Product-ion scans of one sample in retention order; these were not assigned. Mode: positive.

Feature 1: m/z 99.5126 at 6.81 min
98.006 6147
97.029 2673
97.011 9999
96.009 2807
94.027 1283
89.003 909
88.023 3181
88.004 6362
87.005 5107
78.993 668
77.999 1096

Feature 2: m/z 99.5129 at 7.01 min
97.099 1108
97.009 9999
96.007 1637
89.003 1033
88.005 2141
87.005 1838
82.997 957
78.992 1284

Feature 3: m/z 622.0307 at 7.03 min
622.033 9999
574.021 383
558.024 524
540.011 1587
477.993 547
457.991 313
455.495 360
415.966 712
414.017 313
413.960 313
393.961 274
373.970 493
369.240 289
352.938 274
331.902 289
311.949 618
289.938 328
288.939 281
286.932 289
285.954 352
269.911 305
267.947 430
266.971 274
265.946 461
247.935 626
246.921 328
245.936 477
227.924 461
226.981 375
226.917 320
225.932 352
223.932 414
216.842 289
206.969 438
186.963 446
117.002 281

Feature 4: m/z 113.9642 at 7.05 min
113.965 9999
109.013 1500
96.888 625
89.999 1188

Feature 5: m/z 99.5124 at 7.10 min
98.008 3091
97.009 9999
96.010 3125
95.912 1354
93.004 2396
89.002 3750
88.024 1215
88.004 7812
87.005 2534

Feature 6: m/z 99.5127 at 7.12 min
98.000 1011
97.009 9999
96.033 585
96.013 1755
93.003 1356
91.011 425
89.002 1037
88.005 3669
87.000 372

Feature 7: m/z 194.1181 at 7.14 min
194.116 9999
188.018 1079
182.206 431
177.038 1330
176.029 1870
175.114 1655
172.978 971
170.974 1655
167.992 1474
167.067 2627
154.962 2627
153.938 1079
152.971 1223
151.938 1979
147.927 503
140.948 1439
135.994 1223
135.077 1258
135.046 4531
134.929 1583
133.949 1223
129.960 2446
125.959 1474
113.026 1511
107.047 1330
89.963 1007

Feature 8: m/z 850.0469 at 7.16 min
847.827 1335
822.751 1240
810.031 935
809.004 1947
808.002 9999
789.922 687
750.380 859
694.358 744
694.001 1240
675.985 1126
608.405 1202
555.164 668
480.436 782
466.786 782
455.805 897
443.272 1050
424.419 897
417.259 782
413.107 878
339.939 954
279.932 668
273.118 725
255.060 744
236.957 897
233.135 935
233.101 744
231.098 916
230.925 744
227.933 763
211.952 725
183.114 1393
162.956 1069
120.083 1584
110.072 973
104.104 668
84.046 687

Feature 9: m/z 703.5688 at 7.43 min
703.566 1135
668.577 656
644.922 585
644.023 567
643.227 638
629.867 567
615.013 620
582.516 975
579.987 1117
557.833 550
557.070 727
552.824 585
546.823 550
516.281 674
468.874 674
465.965 638
452.784 585
431.741 603
403.219 620
396.198 727
367.193 940
362.023 709
334.172 585
333.057 603
331.224 674
318.157 745
309.006 745
239.944 603
222.122 620
205.826 620
198.036 585
185.075 1064
184.073 9999
126.002 691
107.047 603
86.097 532

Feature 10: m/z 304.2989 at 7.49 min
286.926 7691
283.844 4616
282.340 4771
265.023 3693
250.978 5078
249.112 2308
248.858 3693
243.138 9999
241.947 2770
240.000 4308
239.121 4001
234.890 8001
212.242 8154
207.063 5998
204.173 3846
184.860 6308
180.955 4771
175.028 4001
174.903 4771
160.883 3385
159.035 4153
147.032 6156
141.960 6156
136.075 5078
133.931 8769
127.056 5231
91.050 6614
86.095 3078
76.999 5693

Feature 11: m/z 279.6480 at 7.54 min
273.140 1832
271.147 3664
263.127 2524
252.118 2030
236.933 2524
232.092 1881
226.807 1732
216.976 2524
198.963 1832
197.933 1980
192.914 2573
186.081 1732
185.076 1980
184.075 7377
183.034 1931
181.029 2326
180.961 2524
172.950 2425
167.046 1881
165.083 1931
164.086 1832
162.942 2773
154.942 2030
141.031 2822
136.931 3862
131.004 1881
124.999 6288
118.979 1782
118.921 2278
112.993 7177
105.105 2079
104.106 9999
86.096 3613
81.069 1881

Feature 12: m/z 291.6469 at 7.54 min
283.153 5668
283.126 3000
281.156 4582
273.006 2417
259.112 2333
255.124 3833
246.108 3332
242.133 3166
240.096 6498
236.887 3501
235.051 3833
233.071 3750
233.039 5331
217.981 3415
216.975 6747
210.967 3415
208.006 3000
200.117 3999
192.961 2749
192.884 2167
190.959 2917
187.034 2583
185.922 2333
184.073 9999
172.997 2666
167.045 3916
162.993 2749
158.048 4751
157.107 3667
155.060 2749
135.926 2666
133.101 3501
118.921 8583
105.007 2250
104.105 4250
79.058 2250

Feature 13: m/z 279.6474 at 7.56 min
257.907 3381
257.870 5000
240.100 4265
237.144 3088
229.072 5292
219.213 5146
218.910 6030
215.926 3088
210.922 7499
198.973 5585
198.921 5000
196.951 4265
190.914 5883
184.068 9999
180.954 5146
179.004 5146
178.057 7206
174.895 5146
171.035 5883
160.955 5585
156.889 6616
149.144 5292
149.073 4265
140.949 3676
136.933 3235
133.063 4558
107.907 5439
104.107 4707
97.061 4265
86.097 4558
85.027 5000

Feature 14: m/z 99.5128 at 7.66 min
98.011 2403
97.098 384
97.033 2212
97.010 9999
96.007 1410
89.002 1186
88.005 9774
87.004 1410
83.996 1218
79.998 1250
78.999 1538

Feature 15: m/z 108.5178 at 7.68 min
105.014 3318
100.970 693
99.011 2079
99.004 1633
98.016 4555
97.008 1485
96.011 4455
94.030 2129
93.958 1435
87.005 9999
86.009 1485
82.993 891
77.998 1435

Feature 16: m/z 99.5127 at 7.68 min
97.997 1330
97.031 1256
97.009 9999
96.010 3964
91.013 443
89.002 2463
88.004 5297
87.005 3276
80.050 961
79.998 985

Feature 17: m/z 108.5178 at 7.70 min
107.012 1929
106.020 4111
105.036 1675
105.015 3908
98.016 3298
97.010 2182
96.009 9999
94.012 1827
87.005 9848
78.002 1827

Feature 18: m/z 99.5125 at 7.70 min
98.008 973
97.034 1368
97.009 9999
96.014 1632
91.908 1105
89.003 2420
88.022 2210
88.004 5605
86.998 1053
79.997 895
79.000 2184
75.932 1448

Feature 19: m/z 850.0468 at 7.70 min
850.053 1493
808.998 3989
808.394 766
807.996 9999
807.898 1277
800.570 806
675.977 1218
585.256 904
573.386 904
563.970 1100
554.612 806
551.280 1002
523.970 766
499.941 962
477.527 786
475.242 1178
466.011 825
451.267 943
416.940 806
382.276 766
328.783 766
319.930 786
299.923 884
289.997 864
288.996 884
255.003 864
245.934 1296
227.927 1316
216.094 766
215.109 845
136.074 962
136.005 786
121.081 806
119.062 982
102.054 746
84.084 884

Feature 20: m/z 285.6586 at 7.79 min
279.799 2051
277.153 9999
276.831 2922
276.031 1897
268.153 3076
267.855 1948
267.827 1538
262.901 1640
261.902 1384
251.915 2666
244.148 2512
240.098 3486
238.881 1384
236.994 1846
236.932 1282
236.900 1589
229.902 1640
224.951 1487
215.890 3178
209.117 2358
202.882 2922
184.073 5283
179.112 1897
167.040 1487
162.948 1333
154.939 1538
139.006 1538
136.933 1948
131.000 1846
125.093 1538
116.973 1384
112.990 2409
109.101 1384
85.100 1948

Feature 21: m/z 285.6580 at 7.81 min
280.962 3713
279.910 8715
277.157 9999
273.095 3713
263.891 3713
262.899 3000
261.896 3571
256.014 5288
254.124 8568
253.911 5000
245.884 5429
243.885 9999
243.133 2142
233.898 4284
233.225 2571
230.088 3427
220.901 2428
202.869 7284
202.833 5859
202.809 6430
185.075 4428
184.075 5141
167.038 4143
166.905 2428
166.027 3999
139.988 4284
135.926 4855
131.004 9569
125.009 5429
118.968 4143
112.991 4428
109.100 4855

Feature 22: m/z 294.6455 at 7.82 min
293.143 1999
293.108 1621
283.972 1730
276.028 1621
258.005 2217
256.008 9999
254.007 1730
247.166 2486
240.102 3676
239.164 2324
237.988 5244
226.936 1621
210.973 2217
206.929 1567
204.928 1946
199.937 3134
192.964 2649
184.072 1621
181.927 1892
176.985 1730
175.038 2270
173.015 1621
170.046 1838
168.057 1621
165.017 1946
163.018 1999
162.947 2270
156.145 1621
146.974 1730
121.100 1567
107.085 1730
104.109 4108
95.087 1892

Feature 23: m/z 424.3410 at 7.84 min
424.347 9999
407.798 379
367.095 424
363.259 625
362.083 848
353.134 737
348.120 603
345.152 669
336.900 781
323.881 469
310.841 870
280.803 669
261.022 714
252.085 804
249.911 737
241.139 982
235.998 513
233.899 848
231.093 580
220.971 491
210.924 714
207.034 759
195.071 603
190.964 669
187.149 759
176.029 580
169.976 1205
145.070 737
137.098 915
85.027 2566
83.088 603

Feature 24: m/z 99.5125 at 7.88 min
98.007 2358
97.955 311
97.010 9999
96.009 1700
89.001 713
88.005 6142
78.998 1937

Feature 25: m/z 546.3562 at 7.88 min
546.350 9999
544.354 2685
536.986 1036
527.999 1521
526.325 1036
525.996 1748
522.216 1133
513.226 1133
509.495 2136
504.976 1359
487.981 1100
486.281 1521
485.273 1974
484.700 1036
471.503 1294
456.756 1165
448.233 1165
422.130 1068
410.880 1618
352.911 1489
305.900 1036
255.037 1521
248.939 1294
237.035 1586
232.924 1262
220.843 1100
197.081 1068
184.073 5790
184.035 1003
181.085 1359
174.898 1391
168.885 1100
139.888 1230
117.967 1780
115.964 2265
104.109 1554

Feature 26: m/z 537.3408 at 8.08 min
537.343 9999
535.339 127
534.406 213
507.500 203
507.463 188
503.887 183
479.252 132
465.235 122
462.927 183
460.492 127
444.453 167
425.218 122
421.706 203
395.219 122
354.155 152
350.797 198
330.947 152
330.742 173
325.919 137
315.189 167
314.069 132
300.960 198
288.895 127
278.827 167
271.151 157
265.962 132
261.131 233
256.908 157
243.732 183
230.914 147
223.059 173
211.121 132
180.889 173
173.136 162
140.063 183
135.923 152

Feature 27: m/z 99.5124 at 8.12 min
98.010 3662
97.010 9999
96.013 988
94.028 795
93.003 950
90.951 698
88.005 3623
87.005 3120
84.995 1047
84.946 698
82.999 833
78.999 2461

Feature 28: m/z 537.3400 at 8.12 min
537.343 9999
521.973 785
513.891 637
507.511 870
507.064 658
493.691 892
489.689 573
479.747 849
468.771 616
464.759 594
463.822 785
455.894 616
454.975 764
453.946 870
445.255 616
442.820 1083
442.494 955
436.812 701
399.756 892
390.743 743
382.775 510
371.054 573
350.839 764
298.885 785
266.159 849
263.211 552
253.106 552
230.870 637
219.033 531
209.115 913
198.021 594
196.851 892
186.087 637
178.927 976
171.027 488
163.920 807

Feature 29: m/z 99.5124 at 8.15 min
98.007 6723
97.989 2578
97.074 1603
97.009 4460
96.009 2405
93.003 1359
89.002 1045
88.004 9999
83.995 1185
79.002 3798
77.999 940

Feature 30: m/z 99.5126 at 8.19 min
98.006 2268
97.010 9999
96.016 588
89.024 399
88.025 436
88.004 4458
87.004 864
78.999 854
77.998 664

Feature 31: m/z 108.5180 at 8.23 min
106.015 3252
99.012 1837
98.012 3462
97.014 2438
96.009 9965
87.085 1166
87.004 9999
78.058 424
77.999 1695
76.933 1484
75.943 1025

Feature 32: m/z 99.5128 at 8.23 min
98.006 1830
97.011 9999
96.008 742
93.997 647
93.000 205
89.950 331
89.002 1136
88.004 5029
87.004 1167
79.000 1529
77.998 583
76.933 552

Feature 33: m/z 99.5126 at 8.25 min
98.010 1489
97.010 9999
96.006 1120
92.006 382
89.002 533
88.005 3361
87.006 1571
83.998 655
79.996 1448
77.998 574
74.977 574

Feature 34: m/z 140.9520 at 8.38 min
140.952 9999
118.968 1704
116.973 1479
115.965 852
102.944 986
100.113 1570
99.079 1390
83.086 1479

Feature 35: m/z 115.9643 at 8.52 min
115.965 9999
92.946 875

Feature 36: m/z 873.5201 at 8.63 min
873.524 9999
869.573 678
851.935 678
829.594 585
795.939 532
792.517 465
788.839 439
658.933 612
626.148 452
555.062 585
553.655 452
545.390 598
492.241 425
447.215 1011
427.860 439
423.368 479
392.302 439
338.215 452
337.819 492
319.264 425
307.039 439
286.988 492
280.177 505
278.217 518
272.123 465
253.163 598
218.928 532
199.092 518
199.075 638
187.143 479
184.076 425
172.074 439
165.102 452
155.033 479
154.051 612
129.104 479

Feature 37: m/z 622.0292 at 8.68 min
622.029 9999
597.538 429
580.315 324
569.296 315
563.472 419
540.002 2192
518.294 410
499.721 381
477.988 1954
476.003 1039
459.246 381
457.009 381
449.119 334
435.653 457
415.971 724
391.971 391
331.957 305
329.965 438
311.963 381
292.922 324
289.944 1011
283.122 353
274.930 553
246.923 677
212.915 553
206.973 419
204.976 648
189.959 381
184.888 372
184.074 419
169.028 334
141.059 410
136.920 343
117.960 315
104.108 334
87.101 400

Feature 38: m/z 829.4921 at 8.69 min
829.486 4653
825.481 565
783.148 369
781.903 415
779.592 472
761.627 403
716.091 369
688.283 369
680.202 346
593.799 495
562.648 461
557.572 426
525.330 369
407.947 346
403.189 357
399.904 449
388.754 553
375.161 426
369.855 369
355.139 380
344.844 438
332.117 403
292.009 369
290.101 346
287.143 380
278.215 392
276.808 346
272.123 392
268.123 415
256.160 449
199.110 380
184.074 9999
155.033 369
133.081 449
126.006 357
86.097 369

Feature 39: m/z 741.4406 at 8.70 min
741.440 9999
738.506 253
737.520 264
729.027 211
697.389 200
667.390 229
641.673 206
604.092 206
592.711 200
497.007 229
471.975 211
464.117 235
462.670 294
451.236 223
445.685 223
354.207 206
327.126 188
318.028 188
316.143 305
315.160 258
281.290 358
278.995 247
277.109 211
271.152 194
244.935 211
243.127 200
229.107 200
199.052 188
185.078 458
184.073 5771
166.050 211
139.040 235
133.099 229
130.933 194
126.029 194
123.081 188

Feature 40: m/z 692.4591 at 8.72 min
692.452 9999
678.616 612
676.449 717
652.036 654
608.674 928
602.196 801
599.626 949
472.661 970
463.757 633
402.427 717
388.781 591
368.778 992
360.174 654
350.722 865
329.148 696
316.769 823
306.778 928
284.774 696
278.214 675
271.152 1202
271.122 1034
246.721 759
245.937 992
234.198 738
233.187 1456
228.096 717
211.262 801
208.844 1055
196.950 612
184.073 696
163.114 738
161.084 612
147.081 1076
140.052 717
133.101 675
111.019 1012

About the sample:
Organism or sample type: Homo sapiens
MS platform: maXis 4G
Preparation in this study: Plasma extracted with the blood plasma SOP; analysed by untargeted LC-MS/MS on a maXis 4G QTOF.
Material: blood plasma
Clinical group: healthy
Study: Nobel twin study blood plasma
Keywords: blood, serum, twins, NAFLD, Cirrhosis
